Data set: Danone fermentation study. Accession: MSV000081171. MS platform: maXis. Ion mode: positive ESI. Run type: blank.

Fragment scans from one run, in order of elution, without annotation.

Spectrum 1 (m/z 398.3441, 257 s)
|mz|I(rel)|
|:---|:---|
|396.3253|1|
|398.3432|100|

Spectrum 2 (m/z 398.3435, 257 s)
|mz|I(rel)|
|:---|:---|
|396.3260|1|
|398.3435|100|

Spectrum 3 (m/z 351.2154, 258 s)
|mz|I(rel)|
|:---|:---|
|97.1004|2|
|173.1269|4|
|176.1826|2|
|185.0594|2|
|229.0742|2|
|231.0944|2|
|237.1501|3|
|251.1231|2|
|283.2245|3|
|287.1208|3|
|333.1727|3|
|349.2096|6|
|349.2848|2|
|351.2149|100|

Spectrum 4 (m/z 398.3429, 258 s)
|mz|I(rel)|
|:---|:---|
|396.3282|1|
|398.3430|100|

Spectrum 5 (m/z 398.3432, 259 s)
|mz|I(rel)|
|:---|:---|
|398.3434|100|

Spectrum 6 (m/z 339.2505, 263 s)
|mz|I(rel)|
|:---|:---|
|149.0586|5|
|337.0300|6|
|337.1042|100|
|337.2352|5|
|339.2503|40|

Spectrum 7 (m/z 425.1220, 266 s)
|mz|I(rel)|
|:---|:---|
|117.0730|5|
|117.0896|6|
|237.0484|6|
|303.2131|5|
|353.2496|5|
|365.1333|6|
|379.2758|6|
|405.1765|5|
|422.2628|6|
|422.2979|12|
|423.2010|5|
|423.2383|14|
|423.2874|10|
|425.1189|100|

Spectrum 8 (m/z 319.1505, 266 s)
|mz|I(rel)|
|:---|:---|
|84.0818|49|
|129.0754|72|
|137.1321|50|
|147.1225|49|
|149.0623|66|
|150.0645|100|
|159.0858|50|
|173.1253|49|
|181.1692|62|
|202.1079|87|
|202.1332|51|
|227.0456|49|
|238.1276|63|
|285.1356|69|

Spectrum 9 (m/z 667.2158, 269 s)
|mz|I(rel)|
|:---|:---|
|261.1104|6|
|335.1891|6|
|335.2238|10|
|337.1068|78|
|337.2021|5|
|338.1094|27|
|339.2497|16|
|348.1501|5|
|353.0998|100|
|353.2293|51|
|354.1038|31|
|354.2408|16|
|355.1095|8|
|665.2785|5|

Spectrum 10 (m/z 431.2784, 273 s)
|mz|I(rel)|
|:---|:---|
|119.0873|11|
|143.1057|9|
|185.1326|8|
|227.1323|12|
|232.0438|8|
|261.1096|7|
|264.1783|8|
|355.2624|9|
|395.2809|11|
|415.2405|9|
|415.3473|7|
|429.2528|9|
|429.2855|7|
|431.2749|100|

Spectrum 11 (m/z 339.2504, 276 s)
|mz|I(rel)|
|:---|:---|
|337.1067|100|
|337.1974|15|
|339.2499|20|

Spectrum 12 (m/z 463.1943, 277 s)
|mz|I(rel)|
|:---|:---|
|109.0292|4|
|123.1217|6|
|188.1127|5|
|212.1407|5|
|255.1630|5|
|273.2205|7|
|293.1190|7|
|321.2092|4|
|375.7356|4|
|434.3388|4|
|442.2830|5|
|461.2206|4|
|461.2861|12|
|463.1963|100|

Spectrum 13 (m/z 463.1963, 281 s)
|mz|I(rel)|
|:---|:---|
|133.1034|3|
|149.0641|3|
|175.1148|3|
|185.1317|3|
|219.1787|4|
|244.0947|3|
|347.1167|5|
|427.3541|3|
|443.2388|4|
|446.2013|3|
|447.2723|4|
|461.2451|4|
|461.2920|7|
|463.1955|100|

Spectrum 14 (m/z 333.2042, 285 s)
|mz|I(rel)|
|:---|:---|
|105.0349|8|
|149.0604|92|
|150.0647|5|
|279.2354|6|
|333.2048|100|

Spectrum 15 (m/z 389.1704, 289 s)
|mz|I(rel)|
|:---|:---|
|161.1315|22|
|195.1337|21|
|215.1822|28|
|309.2616|28|
|327.2709|39|
|335.2367|24|
|355.2592|100|
|356.2685|32|
|367.1833|22|
|371.2622|39|
|372.2653|22|
|373.2750|75|
|374.2730|21|
|387.2183|27|

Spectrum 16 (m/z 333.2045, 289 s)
|mz|I(rel)|
|:---|:---|
|105.0350|8|
|149.0606|100|
|150.0660|11|
|279.2345|5|
|333.2038|85|

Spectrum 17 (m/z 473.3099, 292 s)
|mz|I(rel)|
|:---|:---|
|159.1217|6|
|163.0798|6|
|261.1136|7|
|322.3069|8|
|340.3261|4|
|357.2762|5|
|452.4231|5|
|455.3024|23|
|456.2980|4|
|470.4323|22|
|471.2668|5|
|471.3044|8|
|471.4331|10|
|473.3080|100|

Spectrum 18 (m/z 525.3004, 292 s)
|mz|I(rel)|
|:---|:---|
|81.0718|11|
|143.1091|10|
|145.1017|9|
|162.0240|12|
|165.0929|18|
|171.1199|10|
|175.1136|9|
|357.2747|9|
|507.2979|10|
|508.3016|8|
|523.2829|9|
|523.3145|16|
|523.3481|9|
|525.3030|100|

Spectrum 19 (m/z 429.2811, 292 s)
|mz|I(rel)|
|:---|:---|
|109.1003|4|
|133.0628|3|
|171.1186|5|
|241.1678|3|
|316.2342|3|
|353.2630|3|
|358.2873|3|
|362.2266|3|
|368.2931|4|
|411.2367|6|
|411.2747|26|
|412.2918|5|
|413.3004|3|
|429.2827|100|

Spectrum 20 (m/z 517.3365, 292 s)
|mz|I(rel)|
|:---|:---|
|143.0930|3|
|233.0772|4|
|307.0952|14|
|308.1075|4|
|414.2408|4|
|421.2956|3|
|431.2569|4|
|441.3204|3|
|459.3300|4|
|499.3230|17|
|500.3242|6|
|515.3414|4|
|515.3785|3|
|517.3332|100|

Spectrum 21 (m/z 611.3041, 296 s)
|mz|I(rel)|
|:---|:---|
|103.0383|3|
|177.1100|4|
|283.2308|4|
|295.1825|5|
|365.1445|4|
|395.8965|3|
|423.1990|10|
|437.2098|5|
|439.2303|4|
|595.3323|3|
|608.4120|3|
|609.3095|5|
|609.3557|5|
|611.3010|100|

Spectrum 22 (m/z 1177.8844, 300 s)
|mz|I(rel)|
|:---|:---|
|195.1400|4|
|339.2697|6|
|357.2803|100|
|358.2840|28|
|375.2907|16|
|376.2948|4|
|391.2846|6|
|767.5823|8|
|785.5933|29|
|786.5961|15|
|787.6031|5|

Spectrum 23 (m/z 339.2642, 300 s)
|mz|I(rel)|
|:---|:---|
|321.2562|9|
|337.1066|100|
|339.2691|13|

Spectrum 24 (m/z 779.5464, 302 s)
|mz|I(rel)|
|:---|:---|
|325.2534|39|
|337.2535|48|
|353.2490|14|
|355.2636|81|
|356.2686|17|
|357.2794|22|
|371.2585|100|
|372.2628|24|
|373.2741|79|
|374.2782|17|
|389.1708|15|
|389.2695|96|
|390.2719|25|
|391.2812|11|

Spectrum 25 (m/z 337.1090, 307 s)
|mz|I(rel)|
|:---|:---|
|335.2198|70|
|337.1056|100|

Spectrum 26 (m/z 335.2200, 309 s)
|mz|I(rel)|
|:---|:---|
|150.0615|1|
|335.2198|100|

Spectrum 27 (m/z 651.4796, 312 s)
|mz|I(rel)|
|:---|:---|
|335.2198|79|
|336.2228|18|
|337.1047|27|
|337.2350|100|
|338.1096|5|
|338.2377|23|
|339.2440|4|

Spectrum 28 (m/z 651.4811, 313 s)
|mz|I(rel)|
|:---|:---|
|335.2195|31|
|336.2240|8|
|337.1063|21|
|337.2357|100|
|338.1086|4|
|338.2395|20|

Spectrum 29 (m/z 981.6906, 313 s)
|mz|I(rel)|
|:---|:---|
|187.0298|9|
|335.1901|23|
|336.1929|9|
|353.2005|27|
|357.2074|9|
|369.1986|20|
|371.2107|27|
|649.4360|11|
|665.4329|44|
|666.4368|19|
|667.3817|9|
|667.4459|100|
|668.4496|37|
|669.4689|11|

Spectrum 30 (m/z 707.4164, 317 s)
|mz|I(rel)|
|:---|:---|
|149.0607|100|
|150.0642|10|
|315.1239|13|

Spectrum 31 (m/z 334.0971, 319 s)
|mz|I(rel)|
|:---|:---|
|105.0345|12|
|149.0605|100|
|150.0643|14|
|334.0975|27|

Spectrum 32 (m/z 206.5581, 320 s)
|mz|I(rel)|
|:---|:---|
|105.0331|100|
|106.0383|9|
|148.0862|9|
|150.9821|7|
|160.9955|8|
|165.1151|28|
|168.9960|7|
|176.0768|10|
|179.0040|23|
|180.0590|7|
|195.0174|12|
|195.0516|31|
|197.0149|26|
|198.0161|10|

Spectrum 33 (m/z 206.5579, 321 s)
|mz|I(rel)|
|:---|:---|
|105.0341|100|
|165.1135|6|
|166.0974|7|
|178.1241|6|
|179.0046|15|
|180.0074|4|
|195.0110|4|
|195.0493|32|
|196.1136|8|
|197.0117|23|
|204.0553|9|

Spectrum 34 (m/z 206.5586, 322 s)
|mz|I(rel)|
|:---|:---|
|77.0373|4|
|105.0348|100|
|106.0351|6|
|148.0887|9|
|165.1122|14|
|166.1027|8|
|168.9969|7|
|179.0055|13|
|189.0450|5|
|194.9743|5|
|195.0503|15|
|196.1239|11|
|197.0145|26|
|204.0528|8|

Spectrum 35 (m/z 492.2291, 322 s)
|mz|I(rel)|
|:---|:---|
|105.0331|8|
|149.0600|19|
|179.0056|4|
|197.0128|7|
|334.0978|100|
|335.0997|11|
|335.1713|4|
|475.1041|4|

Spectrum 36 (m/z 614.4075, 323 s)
|mz|I(rel)|
|:---|:---|
|252.2703|11|
|264.2711|5|
|282.2803|100|
|283.2850|18|
|300.2895|60|
|301.2892|9|

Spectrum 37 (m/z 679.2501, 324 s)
|mz|I(rel)|
|:---|:---|
|337.1063|43|
|338.1082|10|
|365.1372|100|
|366.1407|19|
|677.4465|7|

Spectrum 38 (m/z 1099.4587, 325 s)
|mz|I(rel)|
|:---|:---|
|219.1188|3|
|239.1388|3|
|679.3032|3|
|799.3604|4|
|859.3764|6|
|860.3938|3|
|919.4057|5|
|920.3877|4|
|979.4215|6|
|980.4243|4|
|1039.4468|13|
|1040.4355|8|
|1041.4441|6|
|1099.4565|100|

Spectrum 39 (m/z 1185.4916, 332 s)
|mz|I(rel)|
|:---|:---|
|385.2119|4|
|443.2590|3|
|765.3477|3|
|825.3815|3|
|885.3872|4|
|945.4168|5|
|1005.4330|8|
|1006.4169|3|
|1065.4595|11|
|1066.4698|7|
|1125.4641|17|
|1126.4672|7|
|1127.4753|3|
|1185.4932|100|

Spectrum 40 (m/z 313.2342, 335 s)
|mz|I(rel)|
|:---|:---|
|105.0347|9|
|149.0609|100|
|150.0625|4|
|293.2099|5|
|295.2289|4|
|296.2935|5|
|313.2369|54|

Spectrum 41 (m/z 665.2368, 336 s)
|mz|I(rel)|
|:---|:---|
|337.1062|51|
|338.1092|10|
|351.1211|100|
|352.1229|15|

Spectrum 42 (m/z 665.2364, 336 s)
|mz|I(rel)|
|:---|:---|
|337.1059|59|
|338.1085|15|
|351.1207|100|
|352.1230|18|

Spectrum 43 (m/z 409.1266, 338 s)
|mz|I(rel)|
|:---|:---|
|84.0804|4|
|85.1026|3|
|119.0847|3|
|121.1032|7|
|177.1138|3|
|204.9565|3|
|251.1840|3|
|257.1019|3|
|321.1591|4|
|329.2076|6|
|368.1549|3|
|387.4211|3|
|407.1498|3|
|409.1248|100|

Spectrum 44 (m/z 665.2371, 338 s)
|mz|I(rel)|
|:---|:---|
|337.1050|75|
|338.1074|20|
|351.1195|100|
|352.1245|21|
|663.3801|4|
|663.4395|16|

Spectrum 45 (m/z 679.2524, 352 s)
|mz|I(rel)|
|:---|:---|
|337.1066|100|
|338.1101|16|
|339.1129|5|
|365.1378|61|
|366.1404|15|
|676.4080|5|

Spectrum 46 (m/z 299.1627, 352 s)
|mz|I(rel)|
|:---|:---|
|83.0810|20|
|95.0858|11|
|97.0660|8|
|149.0646|9|
|193.9299|11|
|213.1706|13|
|241.9296|12|
|263.1488|11|
|263.2453|10|
|264.2133|12|
|279.2272|11|
|282.2633|11|
|297.1803|11|
|299.1609|100|

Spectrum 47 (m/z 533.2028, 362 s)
|mz|I(rel)|
|:---|:---|
|105.0348|11|
|163.0765|18|
|301.1106|4|
|362.1288|100|
|363.1316|11|
|399.1137|8|
|503.1397|13|
|521.1515|6|

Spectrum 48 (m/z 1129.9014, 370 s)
|mz|I(rel)|
|:---|:---|
|195.1390|4|
|323.2747|4|
|341.2859|9|
|359.2960|100|
|360.2984|25|
|735.5942|7|
|736.5988|5|
|753.6036|38|
|754.6080|19|
|755.6085|4|

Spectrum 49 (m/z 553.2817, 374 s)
|mz|I(rel)|
|:---|:---|
|89.0612|5|
|133.0869|8|
|177.1154|5|
|221.1415|4|
|465.2286|4|
|509.2545|6|
|551.2702|8|
|551.3322|100|
|553.2827|78|

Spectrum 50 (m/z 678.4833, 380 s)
|mz|I(rel)|
|:---|:---|
|89.0603|22|
|133.0861|18|
|177.1141|7|
|247.2056|11|
|291.2342|10|
|337.1089|38|
|338.1075|9|
|365.1380|100|
|366.1391|14|
|379.1521|17|
|495.2617|6|
|661.4412|8|
|675.4193|8|
|678.4828|69|

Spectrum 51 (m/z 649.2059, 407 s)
|mz|I(rel)|
|:---|:---|
|105.0348|2|
|147.0425|1|
|149.0600|15|
|150.0628|1|
|184.0741|1|
|193.0865|2|
|294.7591|1|
|337.1045|18|
|338.1062|2|
|363.1218|1|
|527.1594|1|
|646.4538|1|
|647.4379|4|
|649.2053|100|

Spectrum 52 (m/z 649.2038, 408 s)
|mz|I(rel)|
|:---|:---|
|149.0606|15|
|335.2170|1|
|337.1064|27|
|338.1055|2|
|527.1730|2|
|647.4360|4|
|649.2058|100|

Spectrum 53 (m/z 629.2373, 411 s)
|mz|I(rel)|
|:---|:---|
|115.0846|2|
|133.0919|2|
|147.1223|2|
|149.0599|3|
|189.0164|2|
|261.1092|12|
|262.1165|2|
|277.1970|2|
|409.1286|12|
|410.1258|2|
|428.3608|2|
|446.3766|2|
|507.2066|5|
|629.2360|100|

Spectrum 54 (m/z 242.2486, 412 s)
|mz|I(rel)|
|:---|:---|
|83.0806|4|
|85.1023|6|
|86.1078|3|
|111.1180|3|
|128.9709|3|
|135.9837|3|
|163.8120|4|
|174.9092|2|
|199.1658|4|
|225.1347|5|
|242.2456|100|

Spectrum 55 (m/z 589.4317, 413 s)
|mz|I(rel)|
|:---|:---|
|89.0613|1|
|101.0712|1|
|175.0815|1|
|176.1835|1|
|335.1954|2|
|338.7331|1|
|387.3310|2|
|409.3536|2|
|530.5195|1|
|531.3829|1|
|573.3796|1|
|587.2911|1|
|587.3782|4|
|589.4322|100|

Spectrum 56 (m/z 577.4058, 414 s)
|mz|I(rel)|
|:---|:---|
|397.3479|28|
|398.3509|8|
|575.4127|100|

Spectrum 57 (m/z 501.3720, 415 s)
|mz|I(rel)|
|:---|:---|
|333.2946|2|
|485.3448|2|
|498.2779|4|
|498.3870|2|
|499.3733|39|
|499.4388|2|
|501.3752|100|

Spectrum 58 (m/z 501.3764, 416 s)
|mz|I(rel)|
|:---|:---|
|89.0599|4|
|117.0903|4|
|133.0848|2|
|149.0620|2|
|188.1010|2|
|210.1175|2|
|298.1732|2|
|395.2421|2|
|440.9510|1|
|487.3802|2|
|498.2830|2|
|498.3613|4|
|499.3770|25|
|501.3774|100|

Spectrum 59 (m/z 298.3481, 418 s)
|mz|I(rel)|
|:---|:---|
|85.1004|11|
|98.9862|7|
|109.1043|8|
|139.0926|5|
|141.0880|5|
|181.1243|5|
|222.0804|8|
|233.2305|5|
|256.2701|5|
|257.2651|9|
|263.2849|8|
|277.2325|6|
|282.2578|6|
|298.3455|100|

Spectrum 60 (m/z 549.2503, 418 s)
|mz|I(rel)|
|:---|:---|
|337.1060|6|
|405.2050|11|
|406.2156|6|
|419.2243|8|
|420.2347|6|
|421.2379|7|
|433.2043|7|
|447.2122|5|
|461.2056|6|
|493.2601|6|
|521.2501|20|
|546.4042|26|
|547.4011|13|
|549.2504|100|

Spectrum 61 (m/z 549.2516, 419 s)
|mz|I(rel)|
|:---|:---|
|420.2301|6|
|421.2412|11|
|433.2020|12|
|447.2134|5|
|448.2218|5|
|461.1993|8|
|493.2605|7|
|521.2569|17|
|522.2622|11|
|546.3598|8|
|546.4049|32|
|547.3532|10|
|547.4045|14|
|549.2549|100|

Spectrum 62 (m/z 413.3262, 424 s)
|mz|I(rel)|
|:---|:---|
|109.1030|3|
|151.0747|4|
|162.1057|2|
|163.1503|2|
|175.1127|2|
|189.1311|3|
|189.1649|2|
|269.1318|3|
|334.7181|2|
|397.3230|2|
|411.2983|4|
|411.3646|21|
|411.4665|3|
|413.3247|100|

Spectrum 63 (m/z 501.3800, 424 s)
|mz|I(rel)|
|:---|:---|
|119.0840|2|
|136.0805|1|
|142.0881|8|
|154.0895|5|
|207.0690|1|
|245.1973|1|
|339.1995|2|
|465.3795|2|
|482.3790|8|
|483.3857|2|
|498.3721|3|
|499.2950|2|
|499.3766|27|
|501.3773|100|

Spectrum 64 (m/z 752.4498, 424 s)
|mz|I(rel)|
|:---|:---|
|130.0503|18|
|165.0915|19|
|177.0349|79|
|178.0284|14|
|195.1038|11|
|288.0646|18|
|306.0777|37|
|308.0694|17|
|324.0868|100|
|325.0864|9|
|749.0958|13|
|749.4315|11|
|749.4935|20|
|750.5220|12|

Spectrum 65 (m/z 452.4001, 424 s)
|mz|I(rel)|
|:---|:---|
|89.0654|15|
|95.0858|23|
|175.1578|15|
|201.1233|16|
|217.2029|13|
|239.1514|24|
|287.2893|13|
|325.2905|24|
|399.3471|13|
|435.3326|14|
|435.3698|100|
|436.3744|21|
|450.3289|12|
|450.3482|12|

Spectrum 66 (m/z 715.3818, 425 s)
|mz|I(rel)|
|:---|:---|
|337.1053|100|
|338.1090|22|
|401.2664|15|

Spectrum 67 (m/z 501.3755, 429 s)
|mz|I(rel)|
|:---|:---|
|150.0983|1|
|305.1597|1|
|315.1817|1|
|343.2332|1|
|412.2761|1|
|466.0948|1|
|483.3731|1|
|498.2877|1|
|498.3755|1|
|499.3064|2|
|499.3760|15|
|501.3777|100|

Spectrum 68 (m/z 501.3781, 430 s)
|mz|I(rel)|
|:---|:---|
|87.0486|1|
|101.0585|1|
|142.9529|1|
|163.1104|1|
|253.0623|1|
|315.1778|1|
|327.8765|1|
|429.0705|1|
|483.3641|1|
|498.2889|1|
|498.3473|1|
|499.3156|1|
|499.3782|17|
|501.3773|100|

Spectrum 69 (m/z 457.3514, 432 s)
|mz|I(rel)|
|:---|:---|
|119.0840|2|
|123.0810|1|
|135.1149|1|
|145.1049|2|
|187.1461|1|
|193.1564|1|
|227.1417|2|
|241.1589|1|
|421.3560|3|
|422.3599|2|
|437.3392|2|
|439.3553|3|
|455.3533|24|
|457.3513|100|

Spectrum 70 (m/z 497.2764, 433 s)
|mz|I(rel)|
|:---|:---|
|283.1757|3|
|329.0965|2|
|385.1492|5|
|393.1942|2|
|395.2820|2|
|441.2076|16|
|442.2140|3|
|443.2247|2|
|494.3646|3|
|494.5686|11|
|495.2533|12|
|495.3418|5|
|495.5788|6|
|497.2744|100|

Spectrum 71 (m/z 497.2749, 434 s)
|mz|I(rel)|
|:---|:---|
|283.1696|4|
|365.1953|10|
|385.1451|5|
|386.1446|2|
|393.1876|5|
|439.1957|2|
|441.2148|10|
|442.2140|3|
|494.4090|2|
|494.5646|15|
|495.2576|18|
|495.3441|9|
|495.5658|4|
|497.2754|100|

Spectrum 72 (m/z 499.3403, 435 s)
|mz|I(rel)|
|:---|:---|
|133.0878|4|
|233.0746|6|
|397.2816|4|
|441.2097|5|
|483.3787|4|
|496.2648|8|
|496.3615|6|
|497.2824|89|
|497.3580|32|
|499.3437|100|

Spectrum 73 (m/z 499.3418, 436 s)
|mz|I(rel)|
|:---|:---|
|89.0601|24|
|127.1466|7|
|133.0868|15|
|142.9521|14|
|283.1758|10|
|441.2080|11|
|442.2234|7|
|479.3502|8|
|479.3922|24|
|496.4215|18|
|496.5658|13|
|497.2829|100|
|497.3647|51|
|499.3428|69|

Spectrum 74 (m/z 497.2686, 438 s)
|mz|I(rel)|
|:---|:---|
|283.1731|14|
|295.2248|14|
|385.1506|31|
|393.1965|9|
|395.2619|11|
|441.2126|53|
|442.2211|28|
|479.3533|17|
|479.3985|13|
|494.3531|12|
|494.5663|100|
|495.2617|26|
|495.3136|25|
|495.5706|55|

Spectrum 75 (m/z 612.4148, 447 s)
|mz|I(rel)|
|:---|:---|
|117.0932|9|
|149.0602|6|
|175.1357|9|
|180.9915|5|
|181.1226|5|
|186.1288|7|
|199.1474|5|
|215.1485|4|
|244.1637|5|
|302.2007|4|
|463.3102|6|
|609.9425|5|
|610.4432|11|
|612.4147|100|

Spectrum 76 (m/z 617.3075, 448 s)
|mz|I(rel)|
|:---|:---|
|109.1041|4|
|181.1220|17|
|259.0374|4|
|269.1368|5|
|315.0979|9|
|331.0930|3|
|389.1683|4|
|561.2473|4|
|599.4346|3|
|613.4229|4|
|613.9127|4|
|614.4215|6|
|615.4301|5|
|617.3055|100|

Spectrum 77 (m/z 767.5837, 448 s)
|mz|I(rel)|
|:---|:---|
|147.1195|8|
|149.1297|5|
|161.1345|7|
|195.1386|8|
|215.1799|10|
|339.2696|10|
|355.2629|6|
|357.2776|100|
|358.2835|25|
|359.2891|10|
|375.2937|10|
|731.5549|13|
|732.5606|6|
|765.5454|6|

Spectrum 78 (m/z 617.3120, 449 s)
|mz|I(rel)|
|:---|:---|
|179.0700|7|
|182.1273|5|
|259.0335|10|
|269.1358|16|
|270.1422|9|
|315.0995|19|
|316.1063|4|
|331.0911|7|
|389.1742|6|
|543.2310|7|
|613.4154|6|
|613.9235|9|
|615.4654|12|
|617.3055|100|

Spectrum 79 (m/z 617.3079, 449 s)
|mz|I(rel)|
|:---|:---|
|179.0683|10|
|181.1240|6|
|259.0373|2|
|269.1360|7|
|315.0989|9|
|331.0885|2|
|333.1084|3|
|389.1676|4|
|487.1656|3|
|561.2420|5|
|613.9153|7|
|614.4289|7|
|615.4217|8|
|617.3095|100|

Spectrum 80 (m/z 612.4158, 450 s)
|mz|I(rel)|
|:---|:---|
|81.0336|4|
|117.0940|5|
|175.1343|5|
|179.0677|7|
|215.1485|10|
|233.0878|4|
|283.2596|4|
|315.0934|6|
|389.2717|4|
|595.3286|5|
|609.3315|9|
|609.3851|5|
|610.4362|5|
|612.4212|100|

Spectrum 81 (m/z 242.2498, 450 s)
|mz|I(rel)|
|:---|:---|
|83.0512|3|
|85.1017|4|
|105.0335|3|
|123.0832|4|
|125.1382|4|
|170.1088|4|
|177.0554|3|
|203.1076|2|
|223.9796|2|
|224.2356|3|
|232.1126|5|
|242.2520|100|

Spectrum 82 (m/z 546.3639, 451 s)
|mz|I(rel)|
|:---|:---|
|151.0765|13|
|169.0505|13|
|177.0548|54|
|179.0703|22|
|207.0660|19|
|223.0612|48|
|251.0552|72|
|269.0685|26|
|307.1163|14|
|325.1298|57|
|326.1316|16|
|381.1903|100|
|455.2634|44|
|456.2649|15|

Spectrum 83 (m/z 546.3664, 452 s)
|mz|I(rel)|
|:---|:---|
|169.0506|11|
|177.0553|29|
|207.0652|12|
|223.0625|70|
|251.0559|68|
|252.0562|14|
|269.0665|16|
|325.1289|57|
|326.1316|16|
|381.1929|100|
|382.1964|24|
|455.2666|44|
|543.3866|32|
|544.3887|20|

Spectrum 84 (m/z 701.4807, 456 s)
|mz|I(rel)|
|:---|:---|
|89.0620|2|
|163.1230|2|
|175.1334|2|
|184.0736|5|
|185.0788|2|
|309.2866|2|
|310.2841|2|
|371.2367|2|
|419.2303|3|
|687.4798|2|
|699.3889|2|
|699.4690|2|
|699.5368|2|
|701.4803|100|

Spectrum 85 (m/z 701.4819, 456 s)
|mz|I(rel)|
|:---|:---|
|163.0766|3|
|184.0732|3|
|201.1683|2|
|291.2148|3|
|309.2712|3|
|310.2866|5|
|311.2894|3|
|419.2216|2|
|495.1800|3|
|523.2516|3|
|687.5024|2|
|698.5261|4|
|699.4628|4|
|701.4837|100|

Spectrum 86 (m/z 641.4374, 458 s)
|mz|I(rel)|
|:---|:---|
|115.0790|4|
|117.0927|11|
|159.1364|4|
|175.1304|6|
|186.1248|6|
|215.1468|7|
|244.1707|4|
|255.1698|4|
|302.2181|4|
|447.2930|6|
|638.2975|5|
|638.9525|6|
|639.4594|13|
|641.4373|100|

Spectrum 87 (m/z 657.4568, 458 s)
|mz|I(rel)|
|:---|:---|
|97.1019|5|
|167.1090|7|
|237.1024|7|
|249.1833|5|
|339.0192|4|
|340.1089|5|
|398.2380|6|
|589.3014|4|
|643.4544|5|
|654.5573|5|
|654.5855|5|
|655.3792|8|
|655.4448|9|
|657.4528|100|

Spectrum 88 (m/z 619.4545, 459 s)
|mz|I(rel)|
|:---|:---|
|117.0929|100|
|137.1056|42|
|166.1305|33|
|175.1360|68|
|204.1588|19|
|231.1615|14|
|233.1748|21|
|291.2165|23|
|599.4390|20|
|616.4308|26|
|617.3508|21|
|617.4379|25|
|617.4814|28|
|619.4554|27|

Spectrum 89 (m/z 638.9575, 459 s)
|mz|I(rel)|
|:---|:---|
|117.0942|94|
|135.1206|36|
|175.1338|75|
|186.1264|38|
|215.1503|38|
|233.1745|100|
|270.7101|37|
|273.1800|57|
|302.2142|50|
|313.1929|38|
|635.4157|52|
|636.4120|58|
|637.3460|66|
|638.9571|69|

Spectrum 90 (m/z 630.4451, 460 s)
|mz|I(rel)|
|:---|:---|
|81.0295|22|
|81.0696|21|
|99.0814|22|
|117.0914|100|
|175.1357|46|
|186.1267|48|
|215.1472|47|
|233.1754|25|
|244.1673|32|
|563.3710|21|
|619.3996|36|
|619.8958|36|
|627.3456|18|
|627.4253|24|

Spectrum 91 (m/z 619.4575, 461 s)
|mz|I(rel)|
|:---|:---|
|87.0456|32|
|108.0850|32|
|117.0911|100|
|137.1072|52|
|166.1305|42|
|175.1348|69|
|204.1576|34|
|233.1813|55|
|262.2000|28|
|291.2196|30|
|617.3331|39|
|617.4030|35|
|617.4515|62|
|619.4620|34|
